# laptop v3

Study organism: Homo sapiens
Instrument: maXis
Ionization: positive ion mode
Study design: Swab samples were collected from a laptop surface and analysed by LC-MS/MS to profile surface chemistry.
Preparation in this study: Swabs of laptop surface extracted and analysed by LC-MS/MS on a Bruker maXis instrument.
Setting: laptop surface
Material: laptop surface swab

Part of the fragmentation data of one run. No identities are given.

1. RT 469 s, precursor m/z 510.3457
	91.0519 <43>
	412.6907 <48>
	467.3488 <558>
	467.4164 <64>
	468.3505 <234>
	469.3585 <50>
	507.3722 <73>
	508.3797 <52>
	508.4272 <48>
	510.3454 <999>

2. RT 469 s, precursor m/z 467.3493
	216.9248 <73>
	252.8580 <79>
	254.8064 <98>
	267.0568 <79>
	309.1743 <70>
	313.1475 <94>
	377.8722 <80>
	400.9154 <73>
	465.3232 <73>
	467.3493 <999>

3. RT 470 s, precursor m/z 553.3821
	145.0201 <36>
	173.0573 <38>
	233.1115 <76>
	451.3273 <48>
	489.3478 <125>
	550.3908 <67>
	550.4303 <41>
	551.0359 <48>
	551.3890 <248>
	553.3825 <999>

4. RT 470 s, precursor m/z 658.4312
	228.1390 <295>
	246.1458 <476>
	274.1441 <305>
	310.1671 <210>
	317.1707 <192>
	374.1619 <190>
	486.2796 <268>
	487.2912 <198>
	598.4062 <334>
	658.4349 <999>

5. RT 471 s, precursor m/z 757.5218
	365.1365 <92>
	366.1356 <36>
	391.2757 <35>
	477.3534 <31>
	489.3577 <36>
	734.4820 <29>
	753.5179 <47>
	755.4737 <52>
	755.5401 <60>
	757.5199 <999>

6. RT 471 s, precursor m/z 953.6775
	233.1148 <267>
	477.3526 <94>
	489.3530 <335>
	490.3572 <130>
	491.3632 <217>
	589.3864 <92>
	950.6389 <72>
	951.6327 <139>
	951.7372 <77>
	953.6787 <999>

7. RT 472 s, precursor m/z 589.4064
	235.1396 <135>
	315.1573 <145>
	331.1463 <114>
	333.1667 <834>
	334.1711 <244>
	335.1866 <84>
	571.3824 <79>
	587.3927 <224>
	587.4545 <114>
	589.4046 <999>

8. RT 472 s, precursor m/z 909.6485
	233.1140 <96>
	314.0203 <42>
	489.3614 <45>
	572.3947 <48>
	650.4372 <42>
	905.6168 <46>
	906.6035 <48>
	906.6541 <73>
	907.5964 <94>
	909.6452 <999>

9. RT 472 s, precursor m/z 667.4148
	209.1261 <86>
	599.4246 <999>
	600.4286 <594>
	601.4329 <140>
	621.4083 <331>
	622.4072 <225>
	647.4443 <131>
	664.4449 <390>
	664.4785 <297>
	665.4951 <633>

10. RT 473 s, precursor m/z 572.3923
	147.1130 <226>
	175.1093 <193>
	202.1235 <286>
	248.1271 <450>
	317.1669 <277>
	319.1846 <207>
	460.2630 <322>
	461.2667 <185>
	512.3609 <284>
	572.3907 <999>

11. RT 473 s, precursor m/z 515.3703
	145.1084 <109>
	206.1628 <120>
	233.1157 <999>
	234.1165 <259>
	235.1350 <152>
	251.1180 <114>
	261.1453 <553>
	262.1425 <156>
	371.2326 <107>
	515.3690 <259>

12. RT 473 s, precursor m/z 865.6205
	158.9681 <40>
	299.1810 <29>
	477.3582 <48>
	529.3339 <33>
	665.4643 <41>
	861.5815 <63>
	862.5820 <67>
	863.5456 <82>
	863.6115 <35>
	865.6172 <999>

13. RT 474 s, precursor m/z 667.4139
	353.2253 <142>
	599.4255 <999>
	600.4260 <567>
	600.5297 <138>
	601.4334 <130>
	621.4136 <303>
	622.4178 <128>
	664.4617 <216>
	665.4922 <474>
	667.4179 <133>

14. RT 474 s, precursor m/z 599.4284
	109.1044 <151>
	145.0700 <154>
	209.0827 <168>
	261.1471 <265>
	285.2820 <176>
	300.1690 <171>
	301.1896 <148>
	345.2000 <188>
	568.4006 <162>
	599.4237 <999>

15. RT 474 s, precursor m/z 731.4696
	249.1084 <365>
	263.1288 <199>
	401.2299 <231>
	403.2486 <184>
	476.2443 <213>
	599.4263 <447>
	661.4714 <202>
	729.4677 <184>
	729.5167 <292>
	731.4686 <999>

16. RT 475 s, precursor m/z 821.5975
	77.8706 <31>
	315.1843 <30>
	387.2387 <30>
	499.3250 <38>
	538.3259 <31>
	562.4152 <41>
	817.5599 <79>
	818.5549 <46>
	819.5513 <113>
	821.5936 <999>

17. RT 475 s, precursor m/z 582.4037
	296.2068 <24>
	444.3149 <25>
	515.3571 <47>
	515.4138 <22>
	517.3939 <29>
	579.3981 <48>
	579.4343 <39>
	580.3674 <30>
	580.4215 <50>
	582.4034 <999>

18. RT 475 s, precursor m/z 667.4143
	104.9940 <182>
	415.2093 <205>
	599.4293 <535>
	600.4296 <433>
	601.4294 <205>
	621.4133 <210>
	663.4861 <197>
	664.4443 <397>
	664.4916 <257>
	665.4615 <999>

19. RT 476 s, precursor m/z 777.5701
	349.1913 <25>
	419.2386 <24>
	477.2854 <33>
	521.4087 <32>
	757.4713 <27>
	773.5346 <47>
	773.5637 <25>
	774.5241 <62>
	775.5417 <115>
	777.5709 <999>

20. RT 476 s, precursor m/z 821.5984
	233.0784 <96>
	304.1308 <97>
	563.3015 <92>
	563.3550 <186>
	817.5439 <185>
	817.5557 <119>
	818.5652 <169>
	819.5593 <269>
	819.6314 <141>
	821.5965 <999>

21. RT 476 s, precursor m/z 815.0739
	392.2231 <43>
	717.4752 <43>
	811.5270 <106>
	811.5585 <77>
	812.5198 <60>
	812.5331 <44>
	812.5702 <65>
	813.3113 <56>
	813.5649 <131>
	815.0709 <999>

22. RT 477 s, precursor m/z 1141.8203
	162.0622 <41>
	226.9512 <74>
	333.1996 <36>
	358.2305 <35>
	533.3660 <47>
	589.4067 <54>
	590.4075 <52>
	633.4644 <54>
	1138.8319 <36>
	1141.8203 <999>

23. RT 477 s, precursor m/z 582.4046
	226.9484 <6>
	301.1389 <6>
	331.1609 <6>
	517.4213 <6>
	562.0345 <5>
	568.5211 <5>
	574.8447 <7>
	579.4180 <15>
	580.4223 <7>
	582.4049 <999>

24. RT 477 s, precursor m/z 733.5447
	267.1181 <29>
	279.1209 <33>
	293.1352 <33>
	317.1703 <40>
	377.2194 <32>
	474.2715 <33>
	577.4176 <32>
	663.4815 <36>
	731.5063 <145>
	733.5433 <999>

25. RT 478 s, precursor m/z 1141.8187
	226.9447 <51>
	303.2198 <34>
	395.1513 <31>
	577.4174 <36>
	589.4028 <41>
	659.4799 <30>
	1137.7664 <29>
	1138.9006 <30>
	1139.7936 <45>
	1141.8169 <999>

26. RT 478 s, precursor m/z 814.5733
	226.9521 <43>
	230.1810 <32>
	333.1930 <42>
	556.4103 <31>
	781.9279 <43>
	811.4698 <35>
	811.5607 <72>
	811.6366 <73>
	812.5969 <45>
	814.5718 <999>

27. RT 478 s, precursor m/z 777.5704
	235.1250 <137>
	450.2372 <94>
	485.2956 <164>
	518.2800 <100>
	561.4178 <110>
	563.2562 <95>
	773.5150 <328>
	774.5269 <134>
	775.5280 <281>
	777.5670 <999>

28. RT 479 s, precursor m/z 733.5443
	129.9878 <70>
	333.1961 <62>
	425.2513 <52>
	451.2520 <48>
	593.3931 <50>
	729.4705 <54>
	730.4509 <80>
	731.4679 <96>
	731.5247 <142>
	733.5402 <999>

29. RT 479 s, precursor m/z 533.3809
	226.9580 <39>
	251.1376 <27>
	275.1701 <28>
	279.1594 <31>
	320.9262 <25>
	450.6799 <25>
	485.3646 <27>
	519.2543 <27>
	531.3588 <49>
	533.3824 <999>

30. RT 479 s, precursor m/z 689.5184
	179.0891 <27>
	267.1224 <30>
	361.2334 <51>
	362.2297 <23>
	433.2232 <36>
	435.2412 <23>
	610.4800 <30>
	671.4412 <46>
	687.4664 <108>
	689.5174 <999>

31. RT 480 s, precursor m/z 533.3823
	95.9762 <25>
	143.1605 <22>
	211.9104 <23>
	219.1061 <26>
	249.1155 <49>
	463.0692 <22>
	489.3992 <23>
	515.3687 <25>
	531.3685 <24>
	533.3824 <999>

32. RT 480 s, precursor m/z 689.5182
	360.2303 <39>
	361.2345 <112>
	362.2471 <55>
	375.2099 <38>
	431.2059 <47>
	432.2506 <37>
	433.2229 <81>
	435.2355 <43>
	687.4807 <51>
	689.5132 <999>

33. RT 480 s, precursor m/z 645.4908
	305.1719 <29>
	315.1580 <25>
	347.2196 <36>
	348.2228 <42>
	361.2068 <22>
	363.2199 <28>
	389.2238 <24>
	642.4697 <23>
	643.4659 <120>
	645.4896 <999>

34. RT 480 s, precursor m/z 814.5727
	226.9451 <32>
	498.9164 <23>
	533.3704 <27>
	785.5616 <26>
	808.1743 <19>
	811.5505 <23>
	811.5840 <19>
	812.5111 <24>
	812.5665 <29>
	814.5706 <999>

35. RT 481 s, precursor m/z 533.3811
	205.0827 <29>
	215.7926 <22>
	249.1093 <44>
	252.1310 <33>
	277.1448 <22>
	279.1530 <30>
	414.3726 <24>
	496.6583 <22>
	531.3586 <51>
	533.3810 <999>

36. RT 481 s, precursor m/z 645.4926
	233.1134 <31>
	257.1542 <32>
	277.1553 <31>
	317.1675 <50>
	347.2114 <60>
	391.2375 <33>
	401.2276 <31>
	642.4689 <40>
	643.4589 <111>
	645.4892 <999>

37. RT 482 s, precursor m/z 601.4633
	262.1689 <26>
	343.1937 <33>
	345.2029 <122>
	411.3636 <25>
	511.4174 <31>
	533.3809 <70>
	533.4306 <27>
	535.3975 <34>
	599.4497 <52>
	601.4651 <999>

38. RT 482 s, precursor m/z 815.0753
	227.1256 <25>
	485.2877 <21>
	533.3752 <24>
	675.3925 <20>
	785.4838 <23>
	811.5107 <24>
	811.5643 <24>
	812.5587 <45>
	813.5403 <30>
	815.0715 <999>

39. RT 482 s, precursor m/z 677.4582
	317.1758 <219>
	365.1391 <156>
	369.3047 <181>
	417.2289 <219>
	419.2295 <212>
	421.2228 <140>
	674.4620 <180>
	674.4748 <181>
	675.4673 <569>
	677.4536 <999>

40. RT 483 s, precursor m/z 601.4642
	149.0538 <38>
	226.9533 <46>
	318.1826 <51>
	345.2041 <52>
	346.2112 <40>
	533.3804 <70>
	534.3729 <32>
	572.5853 <33>
	599.4441 <181>
	601.4638 <999>

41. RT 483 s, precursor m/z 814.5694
	193.1166 <18>
	337.0980 <19>
	533.3855 <27>
	534.3911 <24>
	663.4142 <19>
	810.0831 <24>
	811.5085 <25>
	811.5521 <22>
	812.6051 <28>
	814.5702 <999>

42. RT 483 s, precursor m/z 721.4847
	211.0968 <112>
	307.1514 <76>
	435.2378 <85>
	437.2152 <150>
	533.3832 <194>
	535.3867 <83>
	717.4844 <87>
	719.5063 <461>
	719.5756 <86>
	721.4845 <999>

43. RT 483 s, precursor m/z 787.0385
	226.9530 <126>
	362.9212 <76>
	365.1437 <77>
	366.1355 <62>
	783.5222 <92>
	783.5753 <65>
	784.5291 <88>
	784.5483 <86>
	785.5335 <266>
	787.0381 <999>

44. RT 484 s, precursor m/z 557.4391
	121.0967 <41>
	187.1067 <41>
	277.1401 <67>
	299.1591 <52>
	301.1425 <141>
	303.1616 <48>
	477.3549 <45>
	491.3892 <52>
	555.4272 <52>
	557.4370 <999>

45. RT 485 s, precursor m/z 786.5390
	269.2608 <37>
	365.1339 <53>
	391.3566 <39>
	503.3676 <47>
	529.2884 <46>
	728.9933 <37>
	782.5618 <41>
	783.5150 <63>
	784.5162 <42>
	786.5375 <999>

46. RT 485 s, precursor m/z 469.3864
	129.9923 <23>
	161.1569 <22>
	185.0559 <30>
	217.1322 <22>
	242.0070 <22>
	268.9801 <29>
	295.1839 <24>
	397.7274 <26>
	429.0436 <23>
	469.3866 <999>

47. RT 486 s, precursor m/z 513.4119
	144.0157 <65>
	162.1378 <56>
	184.8801 <73>
	228.8396 <51>
	229.0804 <51>
	259.7463 <59>
	300.8549 <52>
	457.2757 <50>
	511.3967 <83>
	513.4131 <999>

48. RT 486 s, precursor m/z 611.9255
	142.0869 <39>
	221.0912 <39>
	261.1488 <51>
	608.4416 <49>
	608.7496 <224>
	609.0859 <287>
	609.4236 <130>
	609.5284 <39>
	609.7576 <125>
	611.9235 <999>

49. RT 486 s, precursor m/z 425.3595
	105.0692 <55>
	116.0580 <57>
	121.0638 <58>
	141.9399 <56>
	189.9489 <57>
	191.1842 <61>
	197.1526 <55>
	299.2532 <54>
	347.1939 <55>
	425.3597 <999>

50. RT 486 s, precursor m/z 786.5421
	719.4984 <83>
	720.5024 <107>
	750.5847 <97>
	783.2380 <84>
	783.5167 <129>
	783.5361 <115>
	783.5576 <155>
	784.5378 <124>
	784.5800 <112>
	786.5383 <999>

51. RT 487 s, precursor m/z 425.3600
	91.0535 <46>
	106.8543 <48>
	109.1033 <53>
	125.1455 <52>
	145.1008 <59>
	151.1515 <55>
	163.1083 <53>
	172.1270 <49>
	411.3618 <80>
	425.3605 <999>

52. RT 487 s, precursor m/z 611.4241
	243.2587 <12>
	359.1919 <20>
	422.1399 <14>
	555.8087 <13>
	608.4620 <28>
	608.7531 <70>
	609.0869 <79>
	609.4241 <85>
	609.7554 <26>
	611.4227 <999>

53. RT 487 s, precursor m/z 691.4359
	187.0761 <236>
	205.0843 <498>
	251.0917 <757>
	361.2335 <256>
	519.2951 <258>
	579.3215 <225>
	687.5074 <229>
	688.4811 <218>
	689.4738 <657>
	691.4402 <999>

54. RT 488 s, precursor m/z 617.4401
	279.1589 <151>
	303.1557 <128>
	333.1678 <397>
	334.1679 <174>
	345.2010 <195>
	361.2001 <453>
	477.3514 <161>
	615.4241 <510>
	615.4668 <280>
	617.4360 <999>

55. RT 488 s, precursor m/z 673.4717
	226.9501 <128>
	261.1450 <184>
	262.1419 <162>
	317.1748 <285>
	401.1736 <135>
	417.2222 <788>
	418.2307 <193>
	518.3982 <118>
	671.4731 <246>
	673.4663 <999>

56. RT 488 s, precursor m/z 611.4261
	149.0956 <8>
	411.3585 <7>
	607.9399 <8>
	608.4171 <8>
	608.4638 <9>
	608.7539 <25>
	609.0879 <49>
	609.4237 <37>
	609.7577 <10>
	611.4265 <999>

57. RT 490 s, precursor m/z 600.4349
	173.1515 <425>
	174.1558 <161>
	317.1743 <290>
	345.2026 <999>
	346.2042 <281>
	365.1384 <172>
	533.3803 <161>
	597.4212 <164>
	598.4931 <159>
	600.4341 <480>

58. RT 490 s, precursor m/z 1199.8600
	175.1510 <79>
	207.1066 <98>
	226.9463 <109>
	235.1337 <92>
	322.2382 <82>
	351.1820 <85>
	510.5407 <89>
	659.4380 <119>
	1197.8616 <106>
	1199.8574 <999>

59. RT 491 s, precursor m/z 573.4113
	107.0844 <31>
	291.1454 <24>
	315.1567 <49>
	317.1715 <999>
	318.1747 <365>
	319.1839 <49>
	320.1813 <40>
	571.3943 <22>
	571.4495 <24>
	573.4114 <147>

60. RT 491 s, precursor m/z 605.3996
	158.9646 <128>
	225.0753 <209>
	321.1672 <150>
	323.1826 <151>
	433.2618 <132>
	493.2713 <188>
	494.2635 <138>
	602.4276 <130>
	603.4247 <282>
	605.4031 <999>
